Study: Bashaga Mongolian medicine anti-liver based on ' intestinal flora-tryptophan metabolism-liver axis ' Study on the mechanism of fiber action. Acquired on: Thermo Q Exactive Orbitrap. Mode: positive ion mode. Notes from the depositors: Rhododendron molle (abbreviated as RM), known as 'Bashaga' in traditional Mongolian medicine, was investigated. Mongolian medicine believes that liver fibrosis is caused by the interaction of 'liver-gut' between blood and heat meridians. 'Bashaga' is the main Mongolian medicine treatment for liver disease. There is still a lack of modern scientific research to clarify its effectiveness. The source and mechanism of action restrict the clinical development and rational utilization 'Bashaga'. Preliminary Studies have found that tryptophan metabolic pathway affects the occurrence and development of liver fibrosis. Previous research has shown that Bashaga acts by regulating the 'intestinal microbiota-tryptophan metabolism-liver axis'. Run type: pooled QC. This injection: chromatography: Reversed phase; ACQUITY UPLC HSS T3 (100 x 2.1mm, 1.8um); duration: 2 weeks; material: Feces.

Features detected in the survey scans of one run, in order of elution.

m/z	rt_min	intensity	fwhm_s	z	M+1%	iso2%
190.1342	2.93	2.0e6	9	-	-	-
220.1547	2.93	1.9e6	11	-	-	-
249.1601	2.93	1.5e6	13	1	15	-
288.1922	2.93	1.2e6	11	-	-	-
393.1522	2.93	1.2e6	9	-	-	-
321.1812	2.93	9.0e5	13	-	-	-
278.1141	2.93	6.9e5	11	-	-	-
311.1967	2.93	6.7e5	19	-	-	-
273.1810	2.93	6.0e5	9	-	-	-
337.1762	2.93	5.5e5	13	-	-	-
227.1758	2.93	5.0e5	13	-	-	-
259.1445	2.93	5.0e5	9	-	-	-
280.0819	2.93	4.8e5	11	-	-	-
345.2142	2.93	4.0e5	13	-	-	-
307.1765	2.93	3.9e5	17	-	-	-
318.2027	2.93	3.9e5	13	-	-	-
382.1975	2.93	3.7e5	38	-	-	-
222.1492	2.93	3.7e5	13	-	-	-
296.1861	2.93	3.6e5	13	-	-	-
394.2342	2.93	3.2e5	9	-	-	-
291.1705	2.93	2.9e5	17	-	-	-
340.2125	2.93	2.8e5	15	-	-	-
193.0863	2.93	2.3e5	15	-	-	-
495.2974	2.97	2.1e6	9	-	-	-
152.9952	2.97	2.1e6	59	-	-	-
165.9832	2.97	1.9e6	57	-	-	-
171.9932	2.97	1.8e6	57	-	-	-
223.1081	2.97	1.7e6	11	-	-	-
330.1199	2.97	1.7e6	8	-	-	-
266.1755	2.97	1.1e6	11	-	-	-
172.9567	2.97	8.1e5	30	-	-	-
155.9909	2.97	7.7e5	53	-	-	-
321.1450	2.97	6.6e5	13	-	-	-
178.9910	2.97	5.7e5	82	-	-	-
111.9849	2.97	5.6e5	51	-	-	-
166.9910	2.97	5.5e5	44	-	-	-
199.9757	2.97	4.9e5	40	-	-	-
156.1023	2.97	4.9e5	19	-	-	-
167.9988	2.97	4.6e5	48	-	-	-
125.9866	2.97	4.3e5	149	-	-	-
